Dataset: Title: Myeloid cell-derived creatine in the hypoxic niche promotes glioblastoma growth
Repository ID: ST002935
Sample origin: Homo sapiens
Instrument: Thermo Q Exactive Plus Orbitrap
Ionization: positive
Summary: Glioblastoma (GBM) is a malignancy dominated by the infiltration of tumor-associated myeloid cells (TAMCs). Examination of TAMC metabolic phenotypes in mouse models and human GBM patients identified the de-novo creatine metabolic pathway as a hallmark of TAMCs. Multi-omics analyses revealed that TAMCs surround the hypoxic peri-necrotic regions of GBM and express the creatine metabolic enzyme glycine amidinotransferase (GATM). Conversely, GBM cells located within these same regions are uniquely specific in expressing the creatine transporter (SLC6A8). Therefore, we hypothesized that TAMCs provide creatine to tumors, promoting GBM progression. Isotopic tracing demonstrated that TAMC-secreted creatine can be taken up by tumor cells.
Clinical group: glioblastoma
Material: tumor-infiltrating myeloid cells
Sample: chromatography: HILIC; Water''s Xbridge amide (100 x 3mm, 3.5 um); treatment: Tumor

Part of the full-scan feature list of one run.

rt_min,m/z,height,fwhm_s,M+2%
4.38,180.987,1.4e4,39,-
4.42,189.052,2.1e5,23,-
4.42,151.096,1.5e5,27,-
4.42,168.123,1.3e5,29,-
4.42,228.268,1.2e5,10,-
4.42,230.248,6.5e4,10,-
4.42,208.154,5.1e4,31,-
4.42,236.915,3.4e4,66,-
4.42,196.126,2.0e4,33,-
4.42,152.107,1.7e4,35,-
4.42,135.102,1.3e4,19,-
4.42,130.050,1.2e4,23,-
4.42,310.114,1.2e4,14,-
4.45,437.043,4.1e4,12,-
4.45,264.755,2.2e4,41,-
4.45,183.124,1.8e4,35,-
4.45,332.894,1.8e4,21,-
4.45,78.956,1.5e4,27,-
4.48,212.839,1.6e4,16,-
4.48,304.743,1.4e4,33,-
4.48,98.975,1.4e4,19,-
4.48,87.100,1.2e4,18,-
4.48,156.102,9.3e3,23,-
4.52,121.970,1.8e4,33,-
4.52,322.713,1.6e4,41,-
4.52,191.050,1.5e4,18,-
4.52,123.971,1.4e4,35,-
4.52,160.116,1.4e4,45,-
4.52,194.129,1.4e4,27,-
4.55,200.237,9.0e4,16,-
4.55,298.186,1.6e4,25,-
4.55,132.085,1.5e4,50,-
4.55,270.885,1.2e4,19,-
4.58,149.071,1.2e4,47,-
4.61,479.359,3.6e4,45,-
4.61,200.164,2.2e4,27,-
4.61,378.675,2.0e4,21,-
4.61,784.581,1.9e4,56,-
4.61,82.052,1.4e4,21,-
4.61,732.552,1.2e4,23,-
4.61,121.059,1.2e4,39,-
4.64,89.071,2.4e4,18,-
4.64,605.285,2.2e4,23,-
4.64,254.160,2.0e4,54,-
4.64,671.323,1.9e4,48,-
4.64,87.055,1.8e4,83,-
4.64,186.112,1.3e4,25,-
4.64,232.914,1.3e4,8,-
4.64,808.582,1.3e4,23,-
4.64,380.672,1.1e4,21,-
4.68,93.045,3.5e4,91,-
4.68,672.407,2.4e4,8,-
4.68,628.381,2.4e4,18,-
4.68,680.478,2.1e4,56,-
4.68,164.082,1.9e4,54,-
4.68,138.055,1.9e4,18,-
4.68,457.304,1.8e4,31,-
4.68,96.044,1.8e4,43,-
4.68,166.107,1.7e4,31,-
4.68,194.899,1.6e4,37,-
4.68,374.363,1.4e4,27,-
4.68,583.773,1.4e4,14,-
4.68,106.039,1.3e4,47,-
4.68,131.129,1.3e4,19,-
4.71,584.355,2.3e4,25,-
4.71,128.082,2.1e4,95,-
4.71,142.123,1.8e4,97,-
4.71,682.871,1.8e4,23,-
4.71,694.419,1.7e4,29,-
4.71,155.092,1.5e4,58,-
4.71,270.316,1.2e4,33,-
4.74,638.845,4.5e4,12,-
4.74,721.505,2.1e4,60,-
4.74,660.859,2.0e4,31,-
4.74,594.820,2.0e4,19,-
4.74,134.071,1.6e4,31,-
4.74,94.045,1.5e4,10,-
4.74,761.586,1.3e4,21,-
4.74,157.134,1.2e4,48,-
4.74,550.627,9.7e3,23,-
4.77,346.331,7.5e4,99,-
4.77,650.395,3.4e4,17,-
4.77,649.310,2.5e4,16,-
4.77,693.335,2.0e4,23,-
4.77,156.877,1.9e4,21,-
4.77,562.844,1.6e4,14,-
4.77,722.507,1.6e4,37,-
4.77,627.799,1.6e4,21,-
4.77,338.688,1.5e4,29,-
4.77,400.306,1.5e4,14,-
4.77,452.608,1.4e4,21,-
4.77,126.074,1.3e4,16,-
4.77,196.118,1.3e4,16,-
4.81,120.056,1.4e5,189,-
4.81,84.057,1.0e5,12,-
4.81,628.883,2.0e4,15,-
4.81,617.334,1.9e4,12,-
4.81,97.040,1.5e4,49,-
4.81,318.719,1.5e4,27,-
4.81,454.604,1.4e4,19,-
4.81,671.825,1.2e4,15,-
4.81,274.238,1.1e4,16,-
4.84,540.330,2.0e4,35,-
4.84,606.871,1.9e4,27,-
4.84,421.235,1.7e4,33,-
4.84,132.056,1.7e4,45,-
4.84,716.433,1.6e4,25,-
4.84,156.077,1.6e4,25,-
4.84,705.387,1.4e4,23,-
4.84,284.331,1.3e4,29,-
4.84,96.057,1.2e4,12,-
4.84,160.097,1.1e4,39,-
4.84,78.956,7.8e3,12,-
4.87,104.107,1.2e5,85,-
4.87,109.072,3.2e4,83,-
4.87,572.807,2.3e4,19,-
4.87,550.795,1.6e4,23,-
4.87,68.050,1.5e4,76,-
4.87,552.411,9.3e3,17,-
4.90,272.186,5.0e4,19,-
4.90,67.029,3.3e4,68,-
4.90,562.343,2.9e4,13,-
4.90,172.206,2.7e4,16,-
4.90,694.921,1.9e4,19,-
4.90,318.300,1.8e4,46,-
4.90,330.337,1.7e4,27,-
4.90,247.004,1.1e4,23,-
4.90,176.875,1.1e4,15,-
4.90,267.006,1.1e4,14,-
4.93,86.024,3.3e4,74,-
4.93,102.034,3.2e4,17,-
4.93,115.063,3.0e4,83,-
4.93,230.140,2.7e4,35,-
4.93,122.547,2.0e4,19,-
4.93,156.984,2.0e4,19,-
4.93,248.170,1.1e4,12,-
4.97,83.069,2.2e4,39,-
4.97,182.092,1.5e4,33,-
5.00,347.335,1.7e4,58,-
5.00,351.001,1.7e4,23,-
5.00,83.081,1.6e4,14,-
5.00,215.158,1.5e4,31,-
5.00,448.350,1.3e4,48,-
5.00,219.947,1.3e4,23,-
5.00,250.178,8.2e3,10,-
5.03,83.087,2.0e4,72,-
5.06,79.042,4.2e4,72,-
5.06,407.049,2.2e4,54,-
5.06,89.071,1.9e4,17,-
5.06,123.971,1.8e4,21,-
5.06,79.030,1.6e4,8,-
5.06,214.836,1.5e4,8,-
5.06,115.095,1.4e4,8,-
5.06,97.040,1.3e4,25,-
5.10,230.248,3.3e4,56,-
5.10,156.845,2.8e4,15,-
5.10,185.092,2.6e4,48,-
5.10,314.342,1.8e4,31,-
5.10,258.279,1.8e4,33,-
5.10,584.356,1.7e4,27,-
5.10,167.093,1.7e4,33,-
5.10,207.081,1.6e4,16,-
5.10,174.112,1.6e4,50,-
5.10,167.089,1.5e4,19,-
5.10,177.088,1.5e4,17,-
5.10,124.039,1.1e4,15,-
5.13,83.068,2.6e4,37,-
5.13,371.092,2.2e4,48,-
5.13,83.034,2.0e4,112,-
5.13,769.538,1.5e4,14,-
5.13,140.071,1.2e4,21,-
5.16,83.058,1.1e5,37,-
5.16,158.843,3.7e4,10,-
5.16,197.040,3.0e4,15,-
5.16,138.066,1.7e4,41,-
5.16,146.118,1.7e4,111,-
5.16,87.100,1.1e4,12,-
5.16,210.873,1.1e4,23,-
5.19,439.039,4.4e4,37,-
5.19,212.118,2.9e4,15,-
5.19,509.287,2.2e4,80,-
5.19,444.332,2.1e4,109,-
5.19,155.093,1.4e4,16,-
5.19,281.090,1.1e4,21,-
5.22,83.058,1.1e5,17,-
5.22,286.249,1.0e5,146,-
5.22,221.170,5.3e4,10,-
5.22,138.055,2.0e4,17,-
5.22,83.069,1.8e4,35,-
5.22,83.088,1.8e4,35,-
5.22,84.066,1.8e4,19,-
5.22,672.408,1.6e4,25,-
5.22,60.058,1.2e4,37,-
5.26,441.332,6.1e4,13,-
5.26,477.309,2.7e4,10,-
5.26,98.071,2.4e4,112,-
5.26,89.071,2.3e4,10,-
5.26,107.060,2.0e4,142,-
5.26,229.141,1.9e4,66,-
5.26,248.782,1.6e4,85,-
